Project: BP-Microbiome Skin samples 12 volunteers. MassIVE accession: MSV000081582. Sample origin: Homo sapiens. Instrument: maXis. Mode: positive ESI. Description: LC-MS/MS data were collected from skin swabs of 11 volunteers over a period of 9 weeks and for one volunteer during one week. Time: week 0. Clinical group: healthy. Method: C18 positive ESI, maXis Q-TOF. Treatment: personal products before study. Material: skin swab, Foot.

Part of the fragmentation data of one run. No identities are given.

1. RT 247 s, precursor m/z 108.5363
mass Abundance
98.0145 40.7
96.0086 100.0
88.0234 43.3
87.0035 37.3

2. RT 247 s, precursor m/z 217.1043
mass Abundance
217.1023 100.0
200.1147 23.0
183.0647 31.7
181.0878 39.7
167.0717 31.1
158.0820 38.5
148.9743 24.8
139.0119 37.3
137.1362 46.0
133.9263 30.4
101.0588 40.4
90.9779 23.6

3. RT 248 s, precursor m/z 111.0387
mass Abundance
106.0326 10.2
105.0156 20.8
100.0302 21.8
99.0099 30.1
97.0286 96.3
88.0237 100.0
87.0025 71.3
79.0192 37.5
77.9979 26.9

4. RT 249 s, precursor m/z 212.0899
mass Abundance
212.0916 45.3
195.1180 49.6
195.0099 37.2
194.9389 35.8
193.1516 32.8
188.9832 26.3
177.1291 38.7
169.9877 32.1
153.0857 34.3
153.0193 32.8
135.0767 28.5
133.0856 29.9
130.0870 100.0
121.0095 25.5
99.9924 24.8
97.1034 8.0

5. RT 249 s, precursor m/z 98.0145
mass Abundance
96.0115 100.0
84.5429 44.8
80.9893 46.3

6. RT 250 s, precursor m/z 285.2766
mass Abundance
285.2798 90.2
268.1465 38.2
266.0684 36.6
261.0983 34.2
240.1250 39.0
234.0006 37.4
222.2054 40.6
219.1078 44.7
167.2077 55.3
163.1455 100.0
157.1110 38.2
129.0618 9.8
111.1153 41.5

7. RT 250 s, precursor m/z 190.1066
mass Abundance
190.1089 86.1
172.9786 38.7
167.9565 11.6
166.9841 33.5
160.0877 31.2
149.8781 16.8
141.8219 34.7
131.9322 29.5
131.0910 24.9
130.0876 100.0
125.9663 16.2
125.8459 24.9
123.9685 15.0
108.1224 34.7

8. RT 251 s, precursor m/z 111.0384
mass Abundance
111.0398 45.7
102.9499 7.9
100.9108 11.0
99.8989 19.5
99.0116 64.6
97.0250 61.0
96.0056 37.8
91.0270 30.5
88.0226 100.0
87.0042 87.2

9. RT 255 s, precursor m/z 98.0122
mass Abundance
96.0076 100.0

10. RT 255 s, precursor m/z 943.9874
mass Abundance
943.9974 100.0
870.6975 14.6
847.3460 9.9
781.2005 12.2
767.2727 10.6
762.9617 14.1
725.2556 12.4
718.5311 19.3
696.6136 9.9
588.0136 14.6
544.7846 15.5
528.1588 11.7
488.1672 12.0
478.7349 9.9
452.8199 9.9
410.4021 9.4
315.0361 10.3
314.1088 9.4
271.1215 9.6
219.0579 10.8
213.0853 9.6
83.0217 12.9

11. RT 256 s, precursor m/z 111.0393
mass Abundance
101.1007 32.6
101.0507 61.0
99.0128 100.0
98.0125 58.9
97.0231 28.4
91.1182 17.9
88.0234 70.5
87.0006 68.4

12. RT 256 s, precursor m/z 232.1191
mass Abundance
230.2211 41.6
219.1226 53.1
214.9960 39.8
214.0701 14.2
172.0963 100.0
171.1040 39.8
160.0978 50.4
152.0618 45.1
149.9390 36.3
135.1159 56.6
130.0892 36.3
129.1183 32.7
87.0458 52.2

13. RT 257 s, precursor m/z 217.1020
mass Abundance
217.1030 100.0
212.9779 14.6
203.1830 15.1
201.1705 4.3
194.9737 35.1
193.0410 35.1
164.9712 21.6
158.0785 31.9
156.9566 28.1
153.1226 26.5
129.9350 24.3
117.0902 32.4
113.0536 30.8
100.0839 24.9
99.9407 13.5
99.0801 34.6

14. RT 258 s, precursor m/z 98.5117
mass Abundance
92.9528 100.0
88.0224 91.2
87.0340 67.7
86.9635 88.2
80.9929 30.9

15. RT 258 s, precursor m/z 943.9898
mass Abundance
943.9911 100.0
910.6400 17.5
884.3417 23.9
861.8336 19.6
786.6105 18.6
707.7971 15.7
689.2511 15.0
529.0593 15.4
498.8142 18.6
464.1079 17.5
427.0179 17.9
421.8781 17.9
398.1318 17.1
396.2302 20.0
389.2023 17.9
371.1452 17.9
367.1217 17.1
325.1973 17.9
313.0317 21.4
268.0665 14.3
213.1085 22.5
187.0751 15.0

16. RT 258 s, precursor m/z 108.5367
mass Abundance
106.0346 46.7
98.8784 25.0
98.0142 100.0
96.0095 45.8
95.9901 40.8
95.0148 47.5
87.0032 51.7

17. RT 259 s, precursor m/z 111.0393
mass Abundance
101.0108 49.4
99.0109 72.2
98.9377 15.2
97.0269 100.0
88.0225 75.9
87.0062 41.8
79.0174 38.0

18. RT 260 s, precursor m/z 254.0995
mass Abundance
254.0984 100.0
244.0284 29.0
237.1035 23.3
215.9122 19.9
212.0927 33.0
209.1484 11.4
197.1281 18.2
193.1212 36.9
176.9862 30.7
173.0964 24.4
172.0964 100.0
157.0264 25.6
155.9744 25.6
132.0076 25.0

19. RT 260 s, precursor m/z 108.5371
mass Abundance
106.0325 67.5
98.0121 100.0
97.0268 67.5
90.9417 61.4
88.9959 60.3
87.0117 15.7

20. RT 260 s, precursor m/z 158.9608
mass Abundance
148.0560 65.8
141.9582 68.4
141.0560 57.9
137.0127 69.7
131.9737 80.3
115.9594 59.2
113.9580 52.6
101.1047 100.0
98.9535 54.0
97.9653 75.0

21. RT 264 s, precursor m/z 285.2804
mass Abundance
285.2831 100.0
248.0853 48.3
243.2249 56.7
243.0761 50.0
224.9581 50.0
216.9242 21.7
203.9944 37.5
169.0457 43.3
156.8870 45.0
144.1086 40.8
121.0380 49.2
96.0894 45.0
90.9778 5.0
89.0616 48.3

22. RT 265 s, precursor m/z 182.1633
mass Abundance
166.1402 22.9
165.1373 27.7
163.9414 36.7
163.1101 12.0
159.9695 100.0
156.1359 33.7
155.0449 29.5
141.9544 62.6
141.0820 27.1
140.9560 34.3
138.1265 41.6
125.0622 36.1
124.0838 31.9
113.9623 14.5
97.9660 74.1
96.0778 23.5
95.0827 26.5

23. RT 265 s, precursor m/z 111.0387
mass Abundance
111.0399 29.2
99.0108 38.4
97.0251 25.6
91.0290 27.4
88.0235 53.9
87.0025 15.5
79.0175 100.0

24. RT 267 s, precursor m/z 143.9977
mass Abundance
143.9988 30.9
131.9482 35.5
121.9659 67.8
120.9767 40.1
120.0231 45.4
111.0399 48.0
84.9619 100.0

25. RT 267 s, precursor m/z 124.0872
mass Abundance
124.0874 100.0
113.0240 32.0
109.0443 35.5
100.0361 27.0

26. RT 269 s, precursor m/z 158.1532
mass Abundance
158.1518 100.0
140.9768 10.5
134.0597 13.4
131.9711 3.6
129.9578 3.6
121.0861 10.7
113.9644 9.0
113.1382 6.3
111.8794 5.7
102.0907 10.2
99.0623 8.8
95.0846 8.4

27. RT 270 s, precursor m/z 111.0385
mass Abundance
109.0215 100.0
108.0150 74.0
100.9728 44.2
99.0148 77.9
91.0233 62.4
88.0234 81.8
79.0192 77.9
77.9976 88.3

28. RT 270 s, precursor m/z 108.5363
mass Abundance
98.0144 86.8
97.0270 79.5
90.9456 57.8
90.8887 68.7
87.0024 72.3
86.0077 100.0

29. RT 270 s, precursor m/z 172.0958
mass Abundance
172.0987 51.5
150.0096 16.5
148.9781 66.0
133.9262 45.6
131.9266 50.5
130.9636 100.0
114.0896 46.6
113.9686 65.0
99.0445 64.1

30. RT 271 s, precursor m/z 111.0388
mass Abundance
109.0463 44.1
109.0152 30.2
99.0123 30.7
96.0075 36.3
88.0223 100.0
79.0192 40.8
